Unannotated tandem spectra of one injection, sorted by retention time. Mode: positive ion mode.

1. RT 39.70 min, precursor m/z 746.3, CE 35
peak_mz = 711.0; 693.1; 535.1; 517.2
relative abundance = 100; 4; 22; 5

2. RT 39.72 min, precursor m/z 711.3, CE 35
peak_mz = 693.1; 536.2; 535.2; 534.9; 518.1; 517.1; 500.3; 500.0; 499.1; 481.2; 481.0; 471.0; 443.0; 437.0; 426.0; 425.1; 383.3; 383.1; 359.1; 341.1; 285.1; 268.1; 267.1
relative abundance = 8; 5; 8; 6; 20; 100; 10; 15; 65; 10; 8; 4; 5; 5; 5; 14; 5; 6; 32; 19; 22; 7; 42

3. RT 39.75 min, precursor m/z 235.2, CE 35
peak_mz = 86.9; 85.9
relative abundance = 5; 100

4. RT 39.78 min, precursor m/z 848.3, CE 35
peak_mz = 832.4; 832.1; 831.3; 829.7; 829.4; 812.6; 795.0; 782.4; 649.1; 648.8; 648.5; 631.1; 630.8; 618.7; 618.3; 617.5; 516.8; 487.0; 486.6; 486.2; 485.9; 469.1; 468.3; 456.5; 450.9; 439.0; 420.9; 355.0; 337.0; 336.9; 325.0; 324.8; 315.0; 308.9; 297.0; 290.9
relative abundance = 24; 29; 20; 16; 28; 14; 13; 19; 26; 30; 19; 17; 15; 79; 66; 20; 13; 46; 55; 53; 44; 62; 23; 100; 43; 55; 34; 53; 12; 14; 19; 14; 14; 15; 14; 20

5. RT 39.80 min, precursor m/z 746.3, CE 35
peak_mz = 714.1; 713.1; 711.1; 693.2; 535.0; 517.1
relative abundance = 4; 9; 100; 5; 25; 5

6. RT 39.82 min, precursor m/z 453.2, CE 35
peak_mz = 292.0; 291.0; 290.1; 273.0; 167.0
relative abundance = 7; 100; 4; 8; 7

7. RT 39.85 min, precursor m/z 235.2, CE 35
peak_mz = 87.0; 86.0
relative abundance = 6; 100

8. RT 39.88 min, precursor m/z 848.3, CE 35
peak_mz = 832.2; 831.3; 829.9; 829.4; 821.3; 812.8; 804.1; 803.1; 794.8; 782.6; 780.3; 721.2; 719.2; 693.3; 648.8; 631.0; 618.7; 618.3; 617.9; 486.9; 486.4; 469.2; 468.9; 468.7; 468.3; 456.7; 456.4; 455.6; 451.1; 439.0; 427.1; 421.0; 355.2; 355.0; 315.1; 308.8
relative abundance = 100; 49; 9; 10; 27; 9; 34; 8; 12; 9; 9; 11; 11; 8; 14; 9; 28; 25; 11; 19; 14; 13; 24; 10; 8; 33; 37; 9; 11; 14; 21; 11; 12; 11; 7; 10

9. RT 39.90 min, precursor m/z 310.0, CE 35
peak_mz = 283.0; 281.9; 280.9; 279.0; 278.8; 268.8; 267.8; 266.8; 246.9; 246.0; 245.0; 244.0; 211.0; 210.1; 209.0; 208.0; 203.9; 203.0; 201.9; 176.9; 174.9
relative abundance = 16; 100; 10; 8; 5; 5; 64; 8; 18; 69; 26; 30; 4; 6; 16; 7; 21; 5; 15; 9; 7

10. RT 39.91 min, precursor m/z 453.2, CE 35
peak_mz = 292.0; 291.0; 273.1; 272.9; 167.0
relative abundance = 8; 100; 6; 6; 6

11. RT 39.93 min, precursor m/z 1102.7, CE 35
peak_mz = 1085.3; 1084.7; 1084.4; 1084.1; 1083.4; 1044.3; 1043.3; 988.3; 921.2; 893.1; 892.3; 891.1; 859.4; 834.2; 667.2; 666.3; 665.2; 648.2; 647.2; 608.3; 607.2; 486.4; 486.1; 485.3; 339.0
relative abundance = 4; 10; 12; 6; 21; 24; 35; 4; 4; 7; 12; 6; 5; 5; 8; 43; 100; 8; 21; 5; 11; 7; 10; 17; 6

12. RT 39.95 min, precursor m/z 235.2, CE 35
peak_mz = 86.9; 85.9
relative abundance = 6; 100

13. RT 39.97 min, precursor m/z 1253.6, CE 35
peak_mz = 1233.9; 1232.6; 1108.2; 1107.6; 1107.0; 1105.4; 1091.0; 1082.5; 958.8; 926.7; 822.3; 821.2; 812.9; 796.7; 782.8; 782.5; 778.9; 765.0; 764.8; 651.0; 650.7; 650.4; 632.9; 632.3; 620.9; 616.3; 615.1; 609.2; 597.2; 596.9; 579.3; 457.1; 439.1; 436.8; 421.2; 403.5
relative abundance = 10; 11; 19; 13; 75; 13; 17; 12; 11; 14; 13; 18; 15; 14; 10; 11; 10; 15; 18; 30; 19; 12; 33; 11; 22; 11; 100; 11; 24; 19; 12; 33; 36; 10; 19; 11

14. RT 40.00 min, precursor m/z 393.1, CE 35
peak_mz = 350.0; 349.0; 307.1
relative abundance = 18; 100; 7

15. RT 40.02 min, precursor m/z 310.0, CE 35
peak_mz = 282.9; 281.9; 281.0; 279.1; 268.9; 267.8; 266.9; 246.9; 246.0; 245.0; 243.9; 239.9; 224.7; 210.9; 210.0; 209.0; 208.0; 203.9; 201.9; 180.0; 177.0; 174.9
relative abundance = 17; 100; 16; 7; 7; 70; 8; 15; 59; 19; 35; 5; 4; 5; 6; 8; 7; 20; 10; 4; 16; 6

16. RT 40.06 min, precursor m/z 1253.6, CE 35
peak_mz = 1108.1; 1107.1; 1106.4; 926.7; 821.2; 813.1; 812.9; 796.9; 783.1; 782.9; 782.6; 778.7; 765.2; 764.8; 752.9; 651.1; 650.9; 632.9; 621.1; 620.8; 615.2; 614.9; 614.6; 607.1; 602.9; 597.1; 589.0; 579.2; 570.9; 457.2; 456.9; 439.4; 439.0; 421.3; 421.1; 381.3
relative abundance = 7; 100; 10; 6; 9; 7; 5; 6; 6; 9; 8; 8; 9; 8; 6; 9; 17; 40; 6; 5; 62; 40; 15; 5; 5; 19; 6; 10; 8; 37; 22; 20; 26; 16; 16; 5

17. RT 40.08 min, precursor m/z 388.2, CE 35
peak_mz = 352.8; 336.0; 335.8; 334.9; 317.0; 266.0; 248.9; 248.2; 247.9; 232.0; 231.0; 214.1; 213.1; 201.0; 189.0; 126.9
relative abundance = 27; 17; 17; 100; 12; 8; 33; 5; 6; 8; 82; 6; 42; 5; 13; 20

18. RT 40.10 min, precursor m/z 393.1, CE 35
peak_mz = 350.0; 349.1; 307.1
relative abundance = 15; 100; 7

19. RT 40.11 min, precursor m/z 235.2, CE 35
peak_mz = 87.0; 86.0
relative abundance = 5; 100

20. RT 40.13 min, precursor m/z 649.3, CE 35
peak_mz = 631.1; 606.2; 605.2; 488.2; 487.2; 443.2; 365.1
relative abundance = 6; 10; 40; 20; 100; 16; 5

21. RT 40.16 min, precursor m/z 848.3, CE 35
peak_mz = 830.2; 829.8; 829.2; 813.0; 812.6; 804.2; 803.1; 782.0; 673.1; 648.9; 648.6; 631.1; 630.7; 618.6; 618.2; 617.5; 519.0; 487.1; 486.7; 486.3; 486.0; 469.0; 456.6; 456.2; 455.9; 451.1; 450.8; 439.1; 438.9; 421.0; 414.9; 355.0; 325.1; 315.0; 308.8; 297.1
relative abundance = 16; 10; 27; 10; 14; 11; 32; 15; 11; 24; 21; 10; 13; 53; 43; 14; 10; 29; 48; 29; 14; 50; 100; 66; 27; 18; 14; 31; 31; 26; 11; 27; 16; 11; 10; 13

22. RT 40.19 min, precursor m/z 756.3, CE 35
peak_mz = 739.2; 606.7; 606.3; 589.0; 588.8; 581.1; 576.9; 571.0; 552.9; 540.8; 382.9; 380.8; 362.9; 358.5; 357.1; 344.9; 343.0; 341.0; 327.0; 325.0; 323.1; 291.1; 271.0; 234.9
relative abundance = 5; 55; 54; 18; 15; 4; 4; 5; 5; 4; 5; 8; 8; 4; 6; 13; 4; 100; 4; 15; 15; 11; 9; 8

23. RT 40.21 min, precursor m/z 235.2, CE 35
peak_mz = 87.0; 85.9
relative abundance = 7; 100

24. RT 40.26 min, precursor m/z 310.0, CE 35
peak_mz = 283.0; 282.8; 281.9; 281.0; 280.0; 279.2; 268.8; 267.8; 267.0; 266.7; 247.0; 245.9; 245.0; 244.0; 239.9; 211.0; 209.9; 209.0; 208.0; 203.9; 203.0; 201.9; 176.8; 174.9
relative abundance = 8; 10; 100; 16; 4; 8; 5; 60; 7; 7; 13; 68; 22; 30; 4; 5; 5; 13; 7; 19; 4; 11; 12; 6

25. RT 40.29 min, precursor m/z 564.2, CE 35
peak_mz = 546.9; 475.9; 475.6; 475.3; 475.0; 449.0; 418.0; 417.0
relative abundance = 6; 5; 4; 10; 5; 100; 10; 53

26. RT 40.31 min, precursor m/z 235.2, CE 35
peak_mz = 87.0; 85.9
relative abundance = 6; 100

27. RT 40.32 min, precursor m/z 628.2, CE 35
peak_mz = 611.6; 610.7; 610.2; 609.2; 608.9; 593.1; 592.7; 585.2; 585.0; 574.9; 574.6; 556.9; 539.0; 521.0; 497.0; 496.7; 490.6; 483.1; 479.1; 454.9; 440.9; 435.9; 435.6; 434.8; 416.9; 399.9; 399.0; 381.0; 363.0; 356.1; 339.0; 315.1; 297.0; 274.0; 273.0
relative abundance = 5; 36; 11; 5; 4; 5; 7; 5; 5; 9; 4; 18; 9; 8; 9; 7; 5; 4; 5; 10; 4; 7; 5; 51; 24; 7; 43; 16; 6; 5; 14; 6; 15; 8; 100

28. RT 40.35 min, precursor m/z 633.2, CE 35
peak_mz = 587.1; 458.1; 457.1
relative abundance = 4; 21; 100

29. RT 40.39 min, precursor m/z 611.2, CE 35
peak_mz = 578.2; 577.2; 450.1; 449.1; 448.1; 436.1; 435.0; 434.7; 417.0; 399.1; 398.1; 397.2; 368.1; 366.1; 365.1; 236.1; 195.0
relative abundance = 9; 18; 5; 24; 97; 12; 5; 4; 5; 10; 29; 100; 11; 5; 9; 9; 16

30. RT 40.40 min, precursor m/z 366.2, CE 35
peak_mz = 331.9; 330.8; 314.0; 313.0; 296.0; 295.0; 270.0; 269.1; 265.9; 248.9; 230.9; 209.0; 127.0
relative abundance = 7; 68; 14; 100; 9; 58; 5; 27; 5; 19; 11; 12; 4

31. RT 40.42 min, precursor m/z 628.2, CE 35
peak_mz = 610.8; 610.4; 610.1; 593.0; 592.7; 575.1; 574.8; 557.0; 539.2; 539.0; 521.0; 497.1; 496.9; 490.8; 479.0; 454.9; 436.0; 435.8; 434.9; 434.6; 428.9; 423.0; 416.9; 400.2; 399.9; 399.7; 399.0; 381.0; 363.0; 356.0; 339.0; 315.2; 314.9; 297.0; 274.0; 273.1
relative abundance = 29; 13; 5; 7; 7; 4; 8; 18; 10; 10; 7; 11; 11; 4; 6; 8; 6; 6; 51; 28; 5; 5; 25; 5; 5; 4; 43; 15; 6; 4; 14; 5; 6; 9; 12; 100

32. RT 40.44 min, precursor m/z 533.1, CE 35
peak_mz = 286.0; 285.0
relative abundance = 14; 100

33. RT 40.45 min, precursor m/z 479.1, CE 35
peak_mz = 318.0; 317.0
relative abundance = 4; 100

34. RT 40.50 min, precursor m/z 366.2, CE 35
peak_mz = 331.9; 330.8; 313.9; 312.9; 296.1; 295.1; 269.0; 266.0; 248.9; 231.0; 209.1
relative abundance = 8; 67; 13; 100; 11; 58; 30; 6; 20; 11; 10

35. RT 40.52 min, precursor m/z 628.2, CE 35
peak_mz = 611.9; 610.8; 609.2; 592.8; 592.5; 575.0; 574.7; 556.9; 539.9; 539.0; 521.0; 497.9; 497.0; 479.1; 465.4; 454.9; 454.6; 442.0; 440.9; 435.9; 434.8; 434.1; 417.9; 416.9; 400.0; 399.0; 381.0; 363.0; 362.7; 356.0; 340.0; 338.9; 315.0; 297.0; 274.0; 273.0
relative abundance = 6; 27; 9; 11; 5; 8; 5; 24; 6; 11; 5; 7; 10; 8; 6; 10; 6; 5; 6; 7; 56; 5; 6; 27; 8; 40; 15; 9; 7; 7; 6; 15; 5; 10; 14; 100

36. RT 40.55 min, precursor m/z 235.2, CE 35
peak_mz = 87.0; 86.0
relative abundance = 4; 100

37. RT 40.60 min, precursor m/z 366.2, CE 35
peak_mz = 331.9; 330.9; 313.9; 312.9; 296.0; 295.0; 269.0; 266.0; 248.9; 230.9; 209.0; 126.9
relative abundance = 9; 71; 12; 100; 10; 53; 30; 5; 19; 10; 11; 5

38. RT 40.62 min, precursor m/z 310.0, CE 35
peak_mz = 283.0; 281.9; 281.0; 279.2; 279.0; 268.9; 267.8; 266.8; 247.0; 245.9; 244.9; 244.0; 240.0; 239.8; 210.0; 209.0; 208.1; 207.9; 203.8; 202.9; 201.9; 180.0; 177.0; 174.9
relative abundance = 14; 100; 13; 5; 5; 8; 56; 8; 16; 67; 19; 24; 5; 5; 7; 12; 5; 4; 26; 5; 11; 4; 12; 6

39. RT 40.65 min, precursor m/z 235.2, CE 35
peak_mz = 86.9; 85.9
relative abundance = 6; 100

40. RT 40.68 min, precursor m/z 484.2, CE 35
peak_mz = 441.9; 339.9; 339.7; 338.7; 321.8; 320.8; 302.9; 162.9; 144.9
relative abundance = 16; 5; 5; 100; 7; 83; 8; 19; 4

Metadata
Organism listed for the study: Lotus japonicus
Mass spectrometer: LTQ-FT (Thermo Fisher Scientific)
This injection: organism: Lotus japonicus; ecotype: B-129; tissue: stem
Dataset: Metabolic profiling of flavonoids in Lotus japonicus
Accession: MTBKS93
